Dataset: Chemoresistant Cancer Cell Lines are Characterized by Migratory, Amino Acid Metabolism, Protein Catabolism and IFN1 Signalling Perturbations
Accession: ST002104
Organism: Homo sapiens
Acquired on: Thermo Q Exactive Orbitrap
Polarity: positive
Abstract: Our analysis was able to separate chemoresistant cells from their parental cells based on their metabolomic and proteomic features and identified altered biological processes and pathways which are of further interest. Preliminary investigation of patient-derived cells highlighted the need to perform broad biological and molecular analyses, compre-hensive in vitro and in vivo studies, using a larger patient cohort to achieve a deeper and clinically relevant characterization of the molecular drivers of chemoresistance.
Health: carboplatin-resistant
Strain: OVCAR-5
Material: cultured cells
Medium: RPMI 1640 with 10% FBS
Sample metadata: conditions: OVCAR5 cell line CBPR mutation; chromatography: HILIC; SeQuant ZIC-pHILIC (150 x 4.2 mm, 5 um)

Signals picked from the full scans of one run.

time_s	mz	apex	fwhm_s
1645	113.586	5.5e5	19
1647	724.569	3.5e6	32
1647	473.379	1.3e6	27
1647	342.265	8.1e5	20
1647	100.109	7.8e5	36
1647	163.133	7.8e5	12
1648	113.335	2.2e6	31
1648	353.207	1.0e6	24
1648	222.185	2.0e6	21
1648	461.857	2.0e6	18
1648	352.238	1.3e6	20
1648	172.133	9.9e5	42
1648	138.091	8.1e5	35
1648	238.144	6.2e5	9
1649	227.677	1.9e6	30
1649	499.405	1.6e6	31
1649	222.149	1.5e6	21
1649	114.091	1.4e6	43
1649	117.591	7.2e5	22
1650	453.277	3.5e6	35
1650	209.165	2.9e6	35
1650	331.202	1.1e6	20
1650	169.876	8.8e5	32
1651	453.258	1.9e6	8
1651	227.145	1.2e6	10
1651	905.674	9.7e5	10
1654	453.429	1.9e6	14
1654	340.302	1.8e6	19
1654	227.206	1.1e6	5
1654	155.118	8.3e5	11
1655	340.192	8.4e5	5
1656	464.335	1.1e6	13
1656	299.258	9.7e5	16
1656	497.338	8.6e5	6
1656	372.241	8.6e5	7
1656	353.207	8.5e5	9
1656	144.988	8.3e5	12
1657	97.684	6.9e5	19
1657	123.055	6.8e5	8
1658	340.315	9.5e5	5
1658	227.194	9.2e5	6
1658	566.428	7.0e5	16
1658	340.294	9.7e5	7
1658	453.219	7.3e5	6
1659	227.266	6.3e5	8
1659	92.058	6.0e5	19
1660	464.836	9.6e5	17
1660	360.180	7.8e5	15
1661	122.097	1.1e6	13
1661	331.756	9.5e5	16
1661	342.265	9.2e5	15
1662	462.351	2.4e6	36
1663	85.064	8.0e5	45
1663	593.641	7.2e5	9
1663	180.102	6.1e5	16
1664	340.315	8.1e5	10
1664	453.240	8.0e5	4
1666	113.071	1.6e6	23
1666	273.236	6.1e5	10
1667	276.728	2.8e6	22
1667	260.186	8.1e5	48
1667	340.294	7.5e5	7
1667	340.804	6.5e5	7
1668	340.203	8.7e5	5
1668	365.207	6.2e5	6
1669	150.112	7.6e5	30
1670	356.279	6.7e5	43
1671	218.154	6.4e5	13
1671	374.236	6.0e5	23
1672	387.249	5.7e5	26
1674	257.150	8.2e5	47
1677	175.119	6.7e5	29
1678	123.055	6.8e5	25
1678	242.792	5.6e5	6
1678	194.084	5.3e5	22
1679	168.069	6.0e5	12
1680	112.087	2.4e6	52
1681	500.713	8.8e5	45
1682	195.123	8.8e5	67
1685	144.960	2.2e6	5
1685	146.958	9.7e5	5
1686	136.062	6.0e5	20
1689	156.077	5.5e5	27
1691	212.084	5.7e5	6
1692	412.783	6.2e5	20
1695	391.284	6.4e5	26
1696	145.005	3.1e6	18
1697	147.004	1.5e6	15
1698	217.033	1.4e6	23
1698	95.060	7.3e5	50
1698	424.742	7.2e5	9
1699	145.008	1.9e6	11
1700	153.859	7.7e5	31
1700	250.051	6.9e5	29
1701	106.086	8.9e5	26
1701	212.105	8.0e5	11
1701	305.966	7.7e5	38
1701	162.985	7.0e5	19
1702	120.982	8.4e5	7
1702	149.023	6.1e5	9
